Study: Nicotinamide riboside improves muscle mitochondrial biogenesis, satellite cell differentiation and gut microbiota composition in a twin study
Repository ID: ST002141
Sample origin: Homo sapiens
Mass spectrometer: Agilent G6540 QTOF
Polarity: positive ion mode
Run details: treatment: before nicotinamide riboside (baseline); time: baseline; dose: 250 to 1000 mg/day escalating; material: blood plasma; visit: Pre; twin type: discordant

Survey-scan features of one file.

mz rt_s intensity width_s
199.130 453 7.4e2 23
376.992 453 4.5e2 2
195.186 454 6.2e2 4
208.135 455 4.8e2 9
453.397 455 5.8e2 5
527.435 455 5.2e2 5
584.473 455 4.4e2 24
110.008 456 1.6e3 5
152.037 456 1.3e3 4
239.017 456 1.1e3 4
350.015 456 9.9e2 7
223.990 456 8.6e2 4
265.017 456 6.2e2 2
307.003 456 5.6e2 5
112.006 456 4.2e2 7
226.159 456 8.1e2 9
197.989 456 5.2e2 4
111.010 457 5.7e2 4
213.196 457 4.3e2 17
325.200 457 4.0e2 18
153.033 458 8.3e2 6
395.356 458 4.9e2 4
141.006 458 4.7e2 4
103.050 458 4.0e2 8
312.363 458 4.9e2 25
384.349 459 8.5e2 5
165.111 460 6.0e2 7
364.340 460 6.4e2 7
262.150 460 5.3e2 2
156.077 460 5.1e2 4
115.087 460 4.1e2 4
139.050 460 3.8e2 6
370.999 461 1.1e3 3
141.958 461 9.2e2 8
266.223 461 4.6e2 6
272.236 461 4.1e2 5
351.013 461 1.5e3 4
394.167 461 6.9e2 9
229.199 461 4.3e2 10
336.323 462 5.5e2 11
243.286 462 4.5e2 6
316.320 463 4.2e2 18
146.079 464 4.5e2 8
244.193 465 9.9e2 9
384.345 465 8.6e2 15
312.359 465 5.1e2 3
565.567 465 4.8e2 20
125.987 466 5.6e2 6
167.013 467 5.9e2 9
172.957 467 5.5e2 12
145.985 467 7.2e2 3
212.142 467 4.5e2 10
469.393 467 3.8e2 7
708.508 468 6.7e2 18
165.111 468 4.2e2 5
312.324 469 5.1e2 7
156.113 469 4.0e2 17
139.123 469 1.0e3 4
226.180 469 5.2e2 12
195.185 469 4.8e2 14
346.010 469 4.5e2 18
90.935 469 4.2e2 5
413.265 469 4.2e2 8
149.023 470 9.4e2 2
243.288 470 5.4e2 27
152.036 470 4.7e2 8
279.160 470 4.0e2 9
105.954 471 1.3e3 21
59.060 471 3.9e2 6
277.197 471 3.9e2 8
408.367 471 8.3e2 43
208.136 472 7.5e2 12
429.404 472 3.8e2 7
424.360 473 8.0e2 7
439.383 473 6.2e2 15
203.063 473 5.8e2 29
162.127 473 4.1e2 10
171.149 473 4.0e2 16
322.285 474 5.1e2 9
110.010 474 4.6e2 6
241.031 474 1.9e3 4
244.191 474 8.1e2 8
428.333 474 3.9e2 4
584.469 475 4.7e2 10
363.310 475 3.9e2 10
428.338 475 4.9e2 23
393.289 475 4.1e2 6
234.948 476 8.9e2 8
123.054 476 6.9e2 5
225.131 476 6.5e2 24
156.076 476 5.2e2 4
147.075 476 4.5e2 5
153.102 476 3.8e2 6
142.938 477 1.3e3 6
308.913 477 1.1e3 3
366.909 477 9.3e2 2
137.071 477 6.9e2 9
470.883 477 4.0e2 2
282.279 477 3.8e2 7
263.087 477 2.4e3 4
382.881 477 1.3e3 4
276.196 477 1.0e3 13
382.380 477 9.3e2 7
675.675 477 9.0e2 4
486.857 477 8.9e2 4
262.888 477 8.2e2 4
284.917 477 7.2e2 2
350.933 477 5.9e2 2
502.828 477 5.4e2 2
311.314 477 4.7e2 6
395.170 477 4.4e2 21
116.070 477 3.8e2 9
336.320 478 8.1e2 2
371.864 478 6.6e2 4
381.876 478 6.6e2 4
226.179 478 5.9e2 6
112.039 478 4.6e2 15
483.412 478 4.4e2 4
340.349 478 4.0e2 7
378.323 478 4.6e2 27
199.131 479 7.1e2 6
59.060 479 4.2e2 6
165.111 479 4.1e2 7
218.973 480 7.6e2 6
439.378 480 5.7e2 8
347.015 480 5.5e2 7
312.326 480 4.3e2 5
147.983 480 3.8e2 8
336.326 480 5.1e2 2
380.341 481 5.1e2 4
483.406 481 5.1e2 4
236.948 482 5.3e2 9
130.159 483 2.3e3 10
312.363 483 5.5e2 18
428.339 483 4.1e2 4
90.935 483 7.1e2 4
437.346 483 6.7e2 9
129.102 483 5.7e2 12
226.180 483 5.5e2 20
452.394 484 9.4e2 52
358.093 484 4.2e2 12
384.347 485 1.0e3 10
394.165 485 8.8e2 18
229.198 485 5.2e2 7
272.233 485 5.1e2 12
384.401 485 6.5e2 11
237.231 485 5.1e2 13
142.097 486 6.3e2 29
308.292 486 5.6e2 6
225.135 486 5.3e2 6
103.050 486 4.5e2 31
316.321 486 4.2e2 29
239.150 486 4.0e2 9
218.979 486 8.1e2 12
168.124 486 4.6e2 2
271.916 487 5.0e2 4
386.864 488 9.2e2 7
143.118 488 6.8e2 12
64.016 488 2.0e3 7
359.902 488 1.0e3 8
344.875 488 9.3e2 5
516.821 488 7.5e2 4
552.792 488 5.5e2 4
279.159 488 4.1e2 5
245.916 488 4.0e2 4
318.876 489 1.9e3 5
448.835 489 1.3e3 4
323.932 489 1.2e3 10
578.791 489 8.3e2 2
556.441 489 5.9e2 37
474.832 489 5.8e2 4
422.831 489 4.8e2 5
412.863 489 4.8e2 3
193.974 489 8.1e2 13
427.888 489 7.0e2 5
84.959 490 1.6e3 5
282.906 490 1.3e3 10
212.142 490 6.0e2 29
350.891 491 4.6e2 8
307.912 491 7.6e2 6
439.382 491 6.3e2 18
177.957 492 6.6e2 6
227.176 492 6.1e2 17
454.852 492 4.0e2 9
211.003 493 5.0e2 15
222.115 493 6.7e2 7
322.284 493 4.4e2 29
178.123 493 4.2e2 5
336.323 494 8.5e2 23
199.131 494 6.9e2 6
181.133 494 3.9e2 10
307.915 494 6.5e2 4
203.064 495 3.9e2 6
235.000 496 1.5e3 28
483.407 496 6.3e2 20
225.130 496 5.5e2 13
165.110 496 5.3e2 14
271.915 497 4.1e2 10
538.538 497 3.9e2 10
168.017 497 3.8e2 7
